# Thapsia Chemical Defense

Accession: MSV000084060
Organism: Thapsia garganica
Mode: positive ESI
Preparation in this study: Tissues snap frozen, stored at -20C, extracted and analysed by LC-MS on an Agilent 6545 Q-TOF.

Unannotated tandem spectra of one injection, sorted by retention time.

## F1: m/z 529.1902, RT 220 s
peak_mz: 83.0486 83.0975 193.0828 199.0952 287.7415 290.8852 291.1222 291.8470 292.1329 292.2761 407.4725 407.7346 429.1224 429.1506 429.2283 447.7970 500.8397
int: 785 32 308 45 14 14 1000 28 49 17 14 27 277 404 17 21 12

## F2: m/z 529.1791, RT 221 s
peak_mz: 55.0527 83.0485 83.0949 192.1992 193.0828 193.1369 215.0659 239.0862 291.1224 292.1270 331.1865 333.2079 374.1033 429.1173 429.1512 429.2158 430.1261 431.9520 488.1922 489.2358 511.3311
int: 23 504 11 12 371 18 21 45 1000 12 15 23 13 162 167 14 12 13 25 12 12

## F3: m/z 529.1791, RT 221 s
peak_mz: 55.0533 83.0487 83.0926 83.1056 131.0488 171.1028 171.1378 193.0829 193.1452 194.0832 209.0830 239.0887 249.1120 291.1230 333.2118 358.2394 359.1137 361.1831 371.1163 429.1511 430.0971 463.2401
int: 127 975 29 18 29 132 16 1000 25 18 47 46 43 159 43 29 20 31 17 373 17 26

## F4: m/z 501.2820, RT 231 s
peak_mz: 55.0537 57.0694 71.0464 82.9161 83.0487 83.0877 115.0513 128.0618 133.0640 156.0892 159.1142 172.9961 177.0533 183.1151 189.0424 211.1116 213.0886 269.1148 292.1813
int: 520 40 29 12 1000 45 54 29 48 15 91 43 80 140 46 20 66 31 22

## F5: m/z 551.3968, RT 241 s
peak_mz: 319.1941 374.2579 374.7606 374.8545 375.2617 551.3966
int: 19 1000 294 17 20 160

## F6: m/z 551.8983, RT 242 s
peak_mz: 131.0006 197.1194 319.1936 374.2578 374.7594 375.2611 551.8975
int: 12 14 28 1000 560 104 145

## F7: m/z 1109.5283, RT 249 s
peak_mz: 237.1443 559.2514 560.2545 573.2677 573.3793 574.2704 1109.5292
int: 11 262 16 1000 34 46 170

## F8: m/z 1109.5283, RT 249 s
peak_mz: 55.0532 69.0327 83.0489 127.1112 215.1636 223.1314 237.1458 237.2046 243.1602 277.1064 283.1522 291.1229 313.1036 429.1882 459.1990 473.2144 473.3009 474.2255 559.2520 573.2679 573.3858 574.2698
int: 33 24 94 64 84 15 223 11 39 53 61 235 25 256 12 433 12 11 233 1000 25 39

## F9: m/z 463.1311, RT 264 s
peak_mz: 73.0456 133.0137 149.0443 167.0538 207.0315 223.0635 223.1372 224.0659 266.9983 281.0508 281.1333 282.0487 297.0818 298.0812 341.0175 355.0694 355.1649 356.0685 371.1013 372.1013 429.0893 445.1182
int: 14 23 330 62 93 1000 43 21 31 637 18 20 632 30 52 385 12 32 399 11 66 47

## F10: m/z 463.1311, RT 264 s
peak_mz: 73.0463 147.0637 149.0443 190.9996 207.0320 223.0632 223.1373 224.0655 265.0197 266.9984 281.0511 281.1321 282.0530 297.0826 341.0178 355.0694
int: 151 12 172 16 249 664 22 25 10 139 1000 33 30 67 78 264

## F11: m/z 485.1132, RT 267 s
peak_mz: 130.1590 148.9904 149.0352 185.8252 186.2200 186.2362 199.0032 199.0809 210.0328 210.0475 284.0490 284.0853 438.1656 441.8842
int: 620 1000 83 26 971 236 913 54 509 143 869 75 54 111

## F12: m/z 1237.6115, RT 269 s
peak_mz: 237.1462 573.2675 574.2698 687.3357 688.3384 1237.6141
int: 11 1000 39 206 16 264

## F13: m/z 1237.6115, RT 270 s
peak_mz: 55.0528 83.0488 237.1460 237.2233 283.1519 291.1231 401.1564 473.2148 527.2603 573.2676 574.2699 587.2836 627.3140 687.3359 687.4648 688.3401
int: 13 114 454 16 27 177 14 192 30 1000 45 14 52 356 11 27

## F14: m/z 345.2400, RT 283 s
peak_mz: 57.0686 69.0681 73.9498 77.0483 95.0827 95.1160 135.0769 178.0761 178.0991 250.0361 279.0222
int: 782 750 42 97 1000 38 612 313 88 90 105

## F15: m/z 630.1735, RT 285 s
peak_mz: 207.0319 223.0627 225.0422 241.0722 281.0504 283.0295 297.0834 299.0613 343.2475 355.0689 356.0709 371.1010 371.1744 372.1006 373.0786 429.0876 430.0895 445.1194 447.0973 506.0826 595.1360 596.1456
int: 35 591 111 45 422 41 1000 261 36 666 63 967 37 66 140 283 41 168 207 41 222 38

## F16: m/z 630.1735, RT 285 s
peak_mz: 73.0464 142.0784 147.0643 160.9269 223.0637 224.0639 225.0426 267.0002 281.0506 282.0511 295.2225 297.0809 341.0163 355.0702 356.0735 371.1006 400.9846 429.0869 429.4398 445.1218 586.3567 611.4535
int: 26 21 21 17 565 16 67 20 390 54 20 199 22 1000 33 271 27 191 18 48 18 17

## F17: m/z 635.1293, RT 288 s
peak_mz: 73.0436 134.0912 192.9549 210.0257 261.1466 261.1958 270.0049 284.0418 307.9422 319.1970 375.7403 404.3546 417.1674 417.2277 456.0375 456.1957 613.8123 617.1437 617.7138 632.0531 632.3082 635.1284
int: 7 77 17 113 55 9 73 71 68 41 8 34 124 14 14 36 15 8 14 10 7 1000

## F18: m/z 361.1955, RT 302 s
peak_mz: 73.0258 73.0460 93.0676 105.0297 105.0692 123.0410 123.0658 133.0618 133.1186 159.0765 165.0884 175.1048 200.1508 271.7263 273.1442 273.2204 273.3238 273.9202 274.1480 361.1988
int: 62 16 147 170 14 96 25 372 22 39 109 33 173 68 1000 30 28 16 54 225

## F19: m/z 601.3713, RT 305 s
peak_mz: 55.0526 83.0491 90.0632 155.1420 212.0764 243.1964 248.0315 265.1773 265.2255 265.8888 266.0001 291.0984 291.1236 310.2834 315.1205 338.0744 359.1092 416.2576 501.2459 560.3743 580.6993 601.3716
int: 24 94 17 23 33 35 13 448 20 17 18 26 168 17 24 17 137 19 168 16 21 1000

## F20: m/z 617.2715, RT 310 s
peak_mz: 101.9101 186.2209 281.1308 281.1479 291.1214 327.1574 353.9531 355.2753 375.0860 395.8836 409.1998 441.1682 516.2944 517.2220 517.2441 520.0532 613.5826 613.6677 614.0519 614.0953 614.1242 617.2729
int: 42 85 9 67 19 29 19 29 35 21 32 66 50 36 20 10 22 18 33 29 13 1000

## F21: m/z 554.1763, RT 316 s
peak_mz: 73.0467 147.0652 207.0319 223.0638 224.0649 266.9995 281.0515 282.0523 297.0826 341.0178 355.0703 356.0711 371.1013 372.1036 429.0875
int: 78 10 37 427 17 111 184 13 64 36 1000 58 369 23 27

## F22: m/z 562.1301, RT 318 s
peak_mz: 62.9377 62.9460 62.9679 93.0676 139.0380 139.1018 331.2154 331.2665 393.7386 489.3528 516.3169 516.4031 562.1301
int: 74 12 9 65 167 9 339 56 53 36 301 11 1000

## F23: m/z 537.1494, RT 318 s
peak_mz: 73.0462 207.0303 223.0630 224.0629 266.9987 281.0510 297.0821 339.0366 341.0188 355.0699 355.1391 356.0703 371.1007 415.0363
int: 235 32 335 14 313 174 16 16 48 1000 45 64 137 28

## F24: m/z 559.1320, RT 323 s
peak_mz: 57.0754 139.9394 223.0576 223.1037 248.1772 248.2536 270.9894 285.0356 285.0593 388.6883 413.0464 431.2585 456.8871 559.1327
int: 95 171 1000 72 773 56 30 58 15 37 23 183 166 765

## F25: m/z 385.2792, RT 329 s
peak_mz: 161.1304 164.0663 184.8908 301.2784 301.3450 367.8353 367.8587 370.8636 383.1553 383.4431
int: 750 220 210 1000 107 377 550 174 358 166

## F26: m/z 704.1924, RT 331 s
peak_mz: 167.0563 223.0638 225.0435 281.0504 297.0816 297.8678 298.0864 299.0631 300.0576 355.0719 356.0741 371.1006 372.1010 373.0797 389.1129 429.0892 430.0891 445.1215 445.2320 447.0984 669.1569 704.1929
int: 29 310 77 193 68 23 45 85 23 465 21 1000 91 141 65 310 34 179 21 340 117 152

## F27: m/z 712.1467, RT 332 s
peak_mz: 69.0484 72.0809 163.1446 177.0166 270.1511 284.8123 284.8313 332.1863 348.2408 364.3307 364.4302 373.1285 373.2062 532.9922 592.4960 622.0789 637.3876 696.1254 707.4498 712.1465
int: 27 93 27 103 35 60 24 29 12 109 8 130 15 65 16 54 19 10 73 1000

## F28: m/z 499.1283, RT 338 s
peak_mz: 43.0166 57.0330 57.0694 87.0452 150.1290 176.9899 195.0012 304.0668
int: 261 326 1000 700 482 281 269 337

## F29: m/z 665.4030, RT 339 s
peak_mz: 73.0263 185.0571 203.0663 661.6819 662.1677 663.4203 665.4022
int: 7 11 9 7 5 5 1000

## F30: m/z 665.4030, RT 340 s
peak_mz: 59.0478 60.0434 163.0738 179.0711 185.0577 187.0355 195.0994 201.1835 202.0597 203.0628 315.1221 317.2082 321.1478 323.2175 379.2432 404.3121 409.2566 423.3293 589.4283 597.4157 647.3870 665.4042
int: 117 121 99 116 93 115 93 22 1000 52 99 70 49 53 81 49 136 43 30 41 84 693

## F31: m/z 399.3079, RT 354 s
peak_mz: 53.4224 68.3919 217.1024 399.3134
int: 479 419 323 1000

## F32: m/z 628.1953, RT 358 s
peak_mz: 45.0149 73.0465 147.0649 149.0444 190.9991 207.0324 207.1039 221.0834 223.0635 224.0638 250.9678 265.0207 266.9993 267.9990 281.0518 281.1331 282.0509 324.9856 339.0378 341.0185 355.0705 356.0698
int: 22 1000 81 50 12 307 11 11 208 21 17 33 660 44 435 14 28 25 20 198 281 19

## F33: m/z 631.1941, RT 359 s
peak_mz: 73.0462 223.0631 224.0645 225.0609 281.0514 282.0509 283.0492 341.0180 342.0185 343.0160 355.0687 356.0710 357.0676 358.0690 371.1006 372.1010 373.1003 374.1000 430.0908 431.0844 432.0865 448.1212
int: 158 404 256 339 157 137 121 136 96 99 321 829 1000 855 290 477 544 701 145 226 275 158

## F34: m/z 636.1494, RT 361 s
peak_mz: 87.0424 87.1191 111.0767 118.0940 118.1335 303.1407 303.2314 303.2495 416.1644 421.0695 428.2252 436.3160 510.6783 532.9321 532.9716 631.5287 631.5754 636.1485
int: 136 7 37 112 5 135 20 7 68 18 77 85 15 48 13 17 24 1000

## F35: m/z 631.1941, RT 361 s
peak_mz: 133.0844 223.0614 224.0639 225.0633 268.9981 281.0520 282.0498 283.0502 284.0428 297.0794 299.0851 355.0702 356.0721 357.0690 358.0700 371.1009 372.1033 373.0990 374.0998 431.0895 432.0854 448.1181
int: 122 505 581 523 148 188 208 206 118 116 182 649 1000 976 979 126 663 807 729 144 299 158

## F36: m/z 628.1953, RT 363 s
peak_mz: 45.0320 73.0470 73.0826 73.0998 74.0494 133.0129 133.0855 147.0657 149.0442 207.0317 223.0632 265.0198 266.9994 267.0583 281.0519 324.9841 339.0389 341.0171 355.0698 356.0678 400.9838 560.3824
int: 68 1000 66 27 29 40 58 42 42 381 229 39 887 27 407 49 40 239 230 31 30 23

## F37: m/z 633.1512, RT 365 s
peak_mz: 268.9955 390.0559 400.0715 405.3367 629.8954 633.1505
int: 13 7 8 5 8 1000

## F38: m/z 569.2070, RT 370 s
peak_mz: 223.0652 223.0787 390.2968 537.3016 569.2070
int: 130 95 55 62 1000

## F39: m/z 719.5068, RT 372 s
peak_mz: 73.0437 81.0294 86.0959 86.1170 119.0968 125.8463 147.1138 147.1315 176.0211 337.2736 359.9049 365.0962 367.1544 383.2351 415.9362 439.2664 439.3451 673.4395 684.9547 715.4392 716.9857 719.5043
int: 7 35 42 7 17 21 28 7 17 33 11 14 28 19 18 133 7 17 22 17 15 1000

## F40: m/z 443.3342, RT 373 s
peak_mz: 55.0168 286.1388 301.3752 441.2772 443.3363
int: 166 122 35 50 1000

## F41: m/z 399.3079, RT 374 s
peak_mz: 77.9682 77.9950 84.3196 166.6210 348.6276 399.3112
int: 1000 32 185 59 65 542

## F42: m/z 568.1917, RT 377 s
peak_mz: 73.0465 101.0930 147.0652 207.0361 221.0848 223.0631 237.0792 266.9984 267.0422 281.0514 281.1338 282.0496 297.0813 341.0189 355.0692 355.1728 371.1008 372.0996 415.0378 416.0293 503.1057 519.1398
int: 159 39 157 23 61 360 557 174 23 1000 24 70 85 148 952 25 568 79 227 28 119 29

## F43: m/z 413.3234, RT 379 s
peak_mz: 264.7152 342.7321 342.7675 355.6590 387.6754 413.3260
int: 69 780 178 60 592 1000

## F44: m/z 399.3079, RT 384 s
peak_mz: 88.8628 166.0571 166.0972 217.8922 264.9813 265.0246 363.1362 373.0332
int: 127 174 55 407 887 84 1000 147

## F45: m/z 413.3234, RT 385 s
peak_mz: 45.0322 109.0635 413.3214
int: 351 109 1000

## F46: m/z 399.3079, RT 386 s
peak_mz: 175.0143 175.0592 175.0871 371.2162
int: 1000 98 40 43

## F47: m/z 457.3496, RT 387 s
peak_mz: 60.0424 60.0676 118.9716 261.2967 269.1335 411.2704 411.3415 454.6913 454.7692 455.7941 457.3522
int: 237 14 198 15 83 340 20 153 34 32 1000

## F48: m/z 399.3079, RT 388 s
peak_mz: 60.1840 399.3073
int: 153 1000

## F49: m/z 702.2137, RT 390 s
peak_mz: 73.0466 147.0637 149.0445 207.0336 223.0630 266.9977 281.0506 282.0502 297.0822 298.0813 341.0174 355.0697 356.0691 371.1011 371.1946 372.1006 429.0892 429.1927 430.0891 445.1202 446.1256 503.1032
int: 72 19 41 30 281 38 233 22 244 24 228 861 53 1000 23 91 747 20 48 497 24 23

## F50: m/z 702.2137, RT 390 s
peak_mz: 45.0321 73.0466 73.0898 147.0652 149.0446 191.0020 207.0316 223.0630 265.0203 266.9988 268.0007 281.0506 282.0504 297.0823 324.9891 339.0378 341.0181 342.0166 355.0700 355.1592 356.0732 429.0914
int: 20 1000 21 218 70 28 347 202 30 645 60 777 45 18 61 30 677 51 839 18 40 28

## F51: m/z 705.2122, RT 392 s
peak_mz: 223.0636 281.0526 282.0542 297.0833 298.0817 299.0770 300.0799 355.0675 356.0722 357.0701 358.0673 371.1024 372.1012 373.0990 374.0987 430.0912 431.0865 432.0915 445.1179 446.1210 447.1199 448.1180
int: 472 397 215 234 228 162 156 271 340 597 493 185 559 1000 575 412 625 351 354 335 401 358

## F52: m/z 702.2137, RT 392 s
peak_mz: 73.0465 73.0791 89.0591 147.0642 149.0443 207.0314 221.0832 223.0637 250.9670 266.9990 267.9989 268.9789 281.0512 324.9898 341.0184 342.0178 355.0363 355.0698 356.0697 371.1088 421.2566 429.0879
int: 1000 48 52 109 37 356 52 297 34 716 57 22 812 29 652 23 19 552 47 20 25 43

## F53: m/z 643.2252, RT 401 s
peak_mz: 200.2041 385.3570 643.2250
int: 15 223 1000

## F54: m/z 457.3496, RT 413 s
peak_mz: 68.8962 141.1066 178.2247 384.4422 454.8811 457.3512
int: 21 25 6 10 16 1000

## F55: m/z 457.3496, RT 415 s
peak_mz: 439.3276 457.3474
int: 240 1000

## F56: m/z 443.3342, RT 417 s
peak_mz: 90.8775 261.1283 261.2127 353.0483 443.3360
int: 38 611 32 149 1000

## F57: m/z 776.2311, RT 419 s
peak_mz: 73.0467 147.0675 149.0448 207.0343 221.0838 223.0642 266.9995 268.9788 272.1868 281.0487 282.0432 324.9843 325.3516 326.9663 340.0424 341.0187 355.0703 356.0685 415.0379 429.0829 430.0768 445.1121
int: 1000 178 79 155 80 274 491 95 112 862 77 124 61 45 80 921 970 61 91 121 94 58

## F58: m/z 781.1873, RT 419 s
peak_mz: 87.0428 101.0722 101.1192 119.0825 269.2140 283.9086 283.9504 330.1924 350.0744 355.0708 357.0764 393.1771 462.3619 640.3513 739.4868 777.2830 781.1884
int: 70 266 21 60 46 11 26 9 8 56 30 11 28 58 17 11 1000

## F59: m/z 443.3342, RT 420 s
peak_mz: 183.1185 443.3345
int: 414 1000

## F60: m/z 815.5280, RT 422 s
peak_mz: 60.0441 112.0113 112.0321 273.0549 308.3447 480.2679 491.3013 507.2898 535.2851 535.3984 535.4695 535.5178 535.8132 537.4703 581.9363 639.4938 640.4914 640.5609 641.1908 681.5038 726.1647 815.5259
int: 104 71 15 70 43 14 189 38 984 31 13 35 15 26 90 77 124 13 15 84 15 1000
